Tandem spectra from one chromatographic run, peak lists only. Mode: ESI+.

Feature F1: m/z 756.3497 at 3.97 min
strong (>30%): 129.099 110.069 136.074 240.130 173.123 187.104 227.097 756.347 240.165 226.115 155.077
medium (5-30%): 230.105 287.139 268.158 187.145 683.315 215.136 159.110 252.107 307.087 173.089 102.052 271.141 156.096 211.139 369.190 696.356 299.126 586.286 588.282 204.101 733.361 145.059 292.134 464.234 635.287

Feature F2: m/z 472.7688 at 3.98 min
strong (>30%): 428.260 169.134 175.119 242.150 197.129 120.080 231.112 429.263
medium (5-30%): 143.117 215.114 129.102 232.140 331.208 411.233 110.072 217.134 101.072 248.138 245.129 276.136 314.184 172.108 230.129 143.080 254.153 214.153 186.089 203.119 158.092 170.135 259.175 171.113 157.106 129.066 344.195 370.215

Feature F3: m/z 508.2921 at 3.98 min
strong (>30%): 129.102 171.111 120.082 110.072 155.118 242.116 183.149 187.070 201.122
medium (5-30%): 258.107 200.174 136.077 132.101 143.117 159.077 213.090 199.106 152.054 281.200 171.074 173.128 212.145 457.277 226.155 341.179 224.106 485.269 414.229 186.087 145.100 141.101 210.160 217.134 169.133 185.090 264.130

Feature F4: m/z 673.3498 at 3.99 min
strong (>30%): 129.102 226.118 116.071 173.129 212.102 183.148 199.072 130.103 244.129 104.052 102.055 201.121 229.150 258.138 197.129 168.065 120.081 187.074 350.145 167.084 127.089 136.071 213.083 338.147 199.105 244.170 253.160 294.182 211.139 245.130 101.070 185.091 213.161
medium (5-30%): 250.121 175.119 157.099

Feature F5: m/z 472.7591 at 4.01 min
strong (>30%): 428.251 169.130 143.115
medium (5-30%): 242.144 231.107 175.116 197.124 232.135 248.134 120.078 158.090 411.227 429.254 215.107 101.070 331.200 299.163 217.129 131.115 129.099 245.121 230.124 314.177 129.063 186.086 276.128 171.108 214.151 116.066 344.188 259.172 110.069 172.106 173.090 203.112 170.135

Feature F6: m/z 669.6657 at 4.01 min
strong (>30%): 622.015 129.100 120.079
medium (5-30%): 226.113 623.021 110.069 201.117 159.073 213.081 254.146 244.125 136.073 209.086 530.173 199.104 328.232 189.084 325.167 202.081 195.110 235.106 225.157 173.122 258.140 169.131 185.087 401.141 597.266 240.123 541.236 215.135 121.081 279.117 155.117 358.076 167.074

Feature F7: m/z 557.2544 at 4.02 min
strong (>30%): 129.100 155.077 136.074 217.076 173.126 120.078 413.188 201.121 110.069 127.083 157.093 183.142 143.115 197.124 171.109 185.088
medium (5-30%): 189.082 229.111 244.156 202.119 212.133 226.114 169.130 340.166 252.124 319.192 167.079 254.138 159.088 200.133 131.078 181.054 186.090 497.766 212.100 158.088

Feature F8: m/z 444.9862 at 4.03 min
strong (>30%): 110.067 143.075 213.077 129.097 226.147 187.099 185.084 251.139 191.077 427.164
medium (5-30%): 223.143 173.121 130.080 155.075 147.105 215.093 283.162 366.161 382.226 201.114 312.142 175.112 234.112 411.252 330.116 127.082 246.166 104.048 210.150 120.074 183.106 141.096 215.127 178.125 166.054 169.089

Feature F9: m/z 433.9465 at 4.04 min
strong (>30%): 136.070 110.067 120.076
medium (5-30%): 235.107 119.044 137.072 166.053 147.105 207.113 195.078 129.098 400.142 111.067 285.124 225.088 130.080 212.108 263.094 200.094 282.106 246.169 91.051 207.080 382.135 183.108 179.087 283.126 167.085 146.054 382.166 197.096 344.136 384.172 200.128 264.098 196.079

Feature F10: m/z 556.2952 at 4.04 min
strong (>30%): 129.097 155.073 127.081 110.067 136.070 201.113 169.126 102.051 526.259
medium (5-30%): 185.084 217.073 197.118 227.089 199.098 156.070 120.075 413.185 244.152 130.061 252.124 186.115 226.110 169.089 330.146 173.122 414.191 199.062 319.187 183.106 183.142 129.057 130.097 230.105 189.079 226.143 143.113

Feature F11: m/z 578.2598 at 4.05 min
strong (>30%): 136.070 129.096 110.067 235.109 283.131 120.075 226.109 147.106 166.052
medium (5-30%): 102.051 199.103 159.101 226.144 187.098 213.078 183.100 215.088 175.106 201.115 130.082 357.203 129.059 263.087 143.112 364.190 397.150 229.105 183.140 363.675 287.120 312.171 169.087 227.097 187.138 207.116 173.119

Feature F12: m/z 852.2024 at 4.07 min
strong (>30%): 237.126 156.079 110.072 265.122 227.115
medium (5-30%): 235.122 207.126 120.083 129.105 326.184 497.224 166.062 136.079 209.105 226.121 612.314 236.126 600.291 850.462 287.137 103.056 329.188 266.125 195.090 453.225 157.082 471.263 852.209 212.108 228.118 605.841 126.056 285.155 797.457
weak (<5%): 412.198 257.144

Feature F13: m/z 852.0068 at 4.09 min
strong (>30%): 237.142 156.089 227.131 265.139 235.135 110.079 129.112 120.090
medium (5-30%): 207.141 209.118 157.092 238.148 167.104 200.122 412.218 287.158 497.252 245.153 195.125 610.337 126.067 192.114 796.491 326.203 382.209 228.128 155.094 201.098 169.110 725.453 189.101 236.136 612.357 298.172 171.091 513.288

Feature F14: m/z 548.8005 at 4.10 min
strong (>30%): 209.119 129.112 110.080 212.120 538.264 181.124 146.131
medium (5-30%): 120.090 136.088 201.138 155.093 234.141 213.105 238.138 207.137 147.128 192.093 215.157 166.073 173.143 280.198 283.161 104.061 186.137 308.197 467.229 254.171 129.077 101.076 423.229 175.131 184.119 183.161 195.094 187.157 358.230

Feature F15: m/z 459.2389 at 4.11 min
strong (>30%): 110.074 136.078 120.083 237.128 235.123
medium (5-30%): 166.064 207.128 257.143 192.105 130.089 147.115 400.168 174.095 285.139 162.105 283.148 195.091 129.105 212.121 137.081 225.102 282.124 119.051 246.185 111.076 382.158 238.130 101.073 200.106 197.107 236.125 193.102 198.090 263.106 135.071
weak (<5%): 138.068

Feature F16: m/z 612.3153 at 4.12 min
strong (>30%): 237.128 110.073
medium (5-30%): 235.123 265.123 120.083 136.078 166.064 238.130 207.128 147.115 589.339 192.105 257.144 129.104 130.088 285.139 246.185 400.168 193.102
weak (<5%): 497.222 474.916 382.192 101.073 266.125 162.105 236.126 282.125 195.090 523.942 481.223 225.101 344.161 233.128 397.688 441.205 198.091

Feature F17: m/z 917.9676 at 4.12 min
strong (>30%): 917.967 265.122 237.127 711.874 235.122 712.373
medium (5-30%): 120.083 207.127 663.341 712.872 412.193 266.126 110.074 238.129 382.192 589.337 785.409 246.184 663.844 786.414 166.064 844.414 795.375 497.221 794.878 646.309 785.906 374.245 129.104 136.076 726.402 445.284 813.431 147.115 590.349 532.312

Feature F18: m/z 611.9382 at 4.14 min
strong (>30%): 237.111 110.066
medium (5-30%): 235.107 265.104 120.075 136.069 238.114 166.052 147.105 207.113 192.092 400.140 129.095 246.169 130.079 193.088 589.298 257.126 382.168 162.095
weak (<5%): 101.066 285.120 236.109 233.112 266.107 497.188 282.106 474.883 200.092 357.194 363.679 212.108 397.662 364.166 195.077 481.192

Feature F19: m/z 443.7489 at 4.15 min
strong (>30%): 201.113 173.119 147.105 172.063 272.146 260.182 129.095 240.121 223.096 127.044 144.069 130.079 226.106 331.218
medium (5-30%): 268.116 143.111 251.089 185.119 180.102 402.249 343.180 157.125 181.089 115.044 258.129 256.155 278.097 143.075 254.137 296.183 174.121 353.195 315.184 403.249 171.105 183.104

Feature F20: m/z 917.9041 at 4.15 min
strong (>30%): 237.111 265.105 917.908 711.820 712.328 235.107 712.819
medium (5-30%): 110.067 120.076 663.300 246.169 166.053 589.309 238.116 207.113 382.167 266.107 663.799 147.107 412.161 785.350 785.850 813.388 702.835 793.328 129.096 786.360 794.824 844.865 726.353 195.077 445.253 121.077 257.130 497.192 541.236

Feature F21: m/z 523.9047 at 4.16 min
strong (>30%): 129.095 159.082 136.069 102.049 296.144 110.065 226.106 120.074 216.087 304.150 435.174 167.074 215.126 306.149 147.101 201.113 226.141 130.057 155.079 187.098 197.123 286.111 186.111
medium (5-30%): 512.273 116.065 127.081 175.110 226.078 324.075 464.227 323.185 436.206 130.078 191.110 113.068 143.109

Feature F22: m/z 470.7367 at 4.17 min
strong (>30%): 120.075
medium (5-30%): 446.238 233.152 248.147 129.096 207.102 121.078 147.105 181.088 171.104 282.130 349.189 199.098 428.227 130.079 103.049 359.172 230.137
weak (<5%): 447.237 234.156 261.144 249.152 235.098 136.069 330.161 185.082 203.092 331.178 175.099 410.221 318.147 173.120 110.066 283.133 245.118

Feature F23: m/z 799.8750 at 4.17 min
strong (>30%): 237.111 265.105
medium (5-30%): 235.107 110.065 120.076 238.115 216.086 186.077 266.108 189.113 129.096 382.166 136.067 158.085 287.119 303.148 207.113 118.081 400.142 412.166 285.118 497.190 195.077 101.064 141.059
weak (<5%): 757.032 192.091 143.111 404.190 341.165 770.862 286.127 799.875 329.161 199.095 198.078

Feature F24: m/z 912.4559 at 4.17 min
strong (>30%): 912.456 793.405 680.326 252.122 155.074 681.331 323.191 794.408 567.247
medium (5-30%): 351.184 127.079 294.165 438.211 652.333 330.149 765.416 662.314 549.238 443.230 381.192 682.329 775.398 169.124 531.227 266.171 568.254 663.311 217.069 321.141 562.278 197.116 420.201 284.141 766.411 223.135 266.143

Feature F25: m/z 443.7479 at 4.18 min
strong (>30%): 129.096 201.112 173.119 143.072 272.147 147.105 172.061 136.068 402.254 268.114
medium (5-30%): 144.070 141.096 120.075 223.098 98.017 130.079 260.183 99.051 240.121 187.064 226.142 353.198 195.104 253.151 127.044 227.128 301.170 226.109 143.110 157.126 185.118 343.179 331.212 407.189 256.149 166.050

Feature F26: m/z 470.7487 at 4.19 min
strong (>30%): 120.078 446.249
medium (5-30%): 233.158 248.155 129.099 181.093 207.107 147.108 349.200 199.103 171.109 121.081 282.137 103.051 130.083 428.238 230.142 235.102 261.154
weak (<5%): 447.255 330.175 331.190 185.086 234.164 155.078 201.118 341.174 359.183 300.147 332.148 175.105 173.123 217.124 231.126 249.157 187.103

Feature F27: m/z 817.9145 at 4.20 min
strong (>30%): 342.120 413.155 612.321 282.173 360.129
medium (5-30%): 444.233 431.167 183.144 211.138 241.075 213.081 343.123 259.086 613.320 414.160 432.170 602.834 603.338 324.110 316.104 445.234 130.046 332.136 169.093 462.258 528.217 195.071 283.177 298.131 593.349 480.267 337.178 252.128 712.331 185.087 294.173

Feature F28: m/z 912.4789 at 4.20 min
strong (>30%): 912.479 680.344 793.424 252.126 155.077 323.200 794.426 127.084
medium (5-30%): 294.173 567.263 510.237 351.192 681.344 438.220 330.158 765.426 549.247 662.337 324.203 635.321 652.350 775.403 532.225 212.133 217.074 464.279 766.435 682.346 295.176 420.216 568.259 195.104 381.204 443.235 363.181 110.073

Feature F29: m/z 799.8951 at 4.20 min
strong (>30%): 237.117 265.111
medium (5-30%): 235.113 110.068 129.099 186.084 238.121 136.074 120.077 158.088 189.119 187.067 382.184 166.058 126.051 215.130 159.071 785.074 197.119 201.088 207.118 286.131 412.176 587.265 127.084 214.108 230.115 102.053 213.147 331.155 118.082 216.091 115.083 300.113 373.183 131.081

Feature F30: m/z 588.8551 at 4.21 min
strong (>30%): 129.099 169.129 197.123 201.116 539.823 110.068 143.078 214.112 120.077 186.118 427.215 325.177 285.148 212.098 240.127 539.321 159.089
medium (5-30%): 470.321 356.183 130.084 147.110 243.128 298.165 226.151 301.182 155.079 422.229 247.145 136.073 260.187 143.115 171.107 200.131 221.121 141.061 244.158

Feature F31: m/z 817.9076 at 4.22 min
strong (>30%): 342.118 413.152 444.229 612.312 241.075 282.171
medium (5-30%): 211.137 360.128 183.144 431.164 213.079 343.119 613.315 102.051 259.084 316.101 414.153 195.070 169.090 602.829 129.097 130.045 432.162 445.231 515.265 298.130 312.181 332.134 462.253 353.206 324.106 199.100 276.146 141.098 361.126 283.176

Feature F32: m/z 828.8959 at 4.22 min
strong (>30%): 828.892 413.155 342.119 360.129 120.075 183.144 274.126 343.121 259.082 141.097 444.229 129.099 613.820 316.106 102.054 276.147 431.165 169.091 211.135
medium (5-30%): 296.110 213.083 130.097 614.318 110.067 159.086 226.107 243.124 487.253 445.215 185.084 195.072 227.100 199.103 282.175 256.123 429.667

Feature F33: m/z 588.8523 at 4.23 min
strong (>30%): 129.098 255.136 214.111 286.130 215.130 285.148 213.079 136.071 326.169 258.099 110.067 199.100 240.124 171.106 228.123 147.107 325.175 539.321 244.156 120.076 201.119 141.098 169.090 212.096 169.127 226.146 372.176 230.106 294.166 143.076 287.128 143.112 187.102 427.217 356.182 315.193

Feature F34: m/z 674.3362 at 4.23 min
strong (>30%): 514.765 129.098 136.072 110.065 215.131 159.107 515.274 141.096 515.768
medium (5-30%): 226.109 671.856 229.112 169.091 201.116 199.099 195.105 555.941 226.149 101.069 256.155 166.056 186.116 171.070 638.293 244.159 517.265 228.125 265.117 229.147 213.079 259.110 115.086 143.113 329.181 216.095 187.104

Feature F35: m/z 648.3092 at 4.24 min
strong (>30%): 129.098 157.127 110.068 143.078 173.123 157.092 120.076 226.147 197.118 301.165 155.076 185.122 195.079 188.064 215.096 159.083 197.092 227.097 397.187
medium (5-30%): 217.128 213.080 288.132 235.109 637.288 104.049 187.100 102.052 185.086 186.119 199.100 270.138 244.158 231.088 132.098 203.099 156.072

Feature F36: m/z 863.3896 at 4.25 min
strong (>30%): 173.116 201.109 272.141
medium (5-30%): 243.092 211.128 373.182 453.212 183.137 173.079 202.113 325.163 212.089 552.272 355.175 129.093 228.118 132.068 258.091 254.132 110.063 327.180 342.153 273.145 171.100 781.350 199.094 454.216 342.187 370.146 770.860 155.070 200.124 130.040 244.101 145.088 252.120

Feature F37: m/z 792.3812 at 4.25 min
strong (>30%): 430.199 286.120 357.152 258.092 129.094 110.064 187.055
medium (5-30%): 371.169 517.227 431.199 212.087 287.112 201.110 729.363 252.115 499.201 244.149 262.122 630.302 229.141 130.078 235.103 756.336 229.099 518.232 297.134 333.156 571.264 175.106 284.104 315.151 386.178 132.078 470.221 145.087 244.111

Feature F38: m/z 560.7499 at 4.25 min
strong (>30%): 129.093 120.073 110.064 136.066 268.123 260.178 200.125 155.069 183.100 513.241 147.102 201.108 130.080
medium (5-30%): 187.094 132.092 185.080 186.110 298.117 213.076 212.086 217.115 169.081 171.101 183.136 284.104 185.148 313.135 199.090 159.078 258.134 298.078 226.140 458.198 475.224 187.057 215.123

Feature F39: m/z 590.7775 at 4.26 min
strong (>30%): 129.095 110.063 227.087 286.122 197.111 120.072 258.095 214.103 136.066 209.087 173.119 255.126
medium (5-30%): 285.131 169.122 226.139 171.102 201.109 372.194 159.081 215.124 183.132 155.071 256.131 130.074 102.049 311.140 143.109 195.098 261.137 326.157 211.132 213.070 539.290 244.152 199.091 301.173

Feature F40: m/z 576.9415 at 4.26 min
strong (>30%): 120.072 129.093 187.095 226.139 110.063 201.108 209.087 155.073 183.102 173.116 322.167 237.116 169.084 159.080
medium (5-30%): 187.130 266.135 136.067 298.122 157.086 141.091 147.101 227.136 215.120 240.119 183.136 229.100 130.075 169.121 226.103 212.090 283.154 196.096 213.072 102.047 215.086 189.104

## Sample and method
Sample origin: Homo sapiens
Mass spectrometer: maXis
Run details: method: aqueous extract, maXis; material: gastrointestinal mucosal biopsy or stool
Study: Human dataset
Accession: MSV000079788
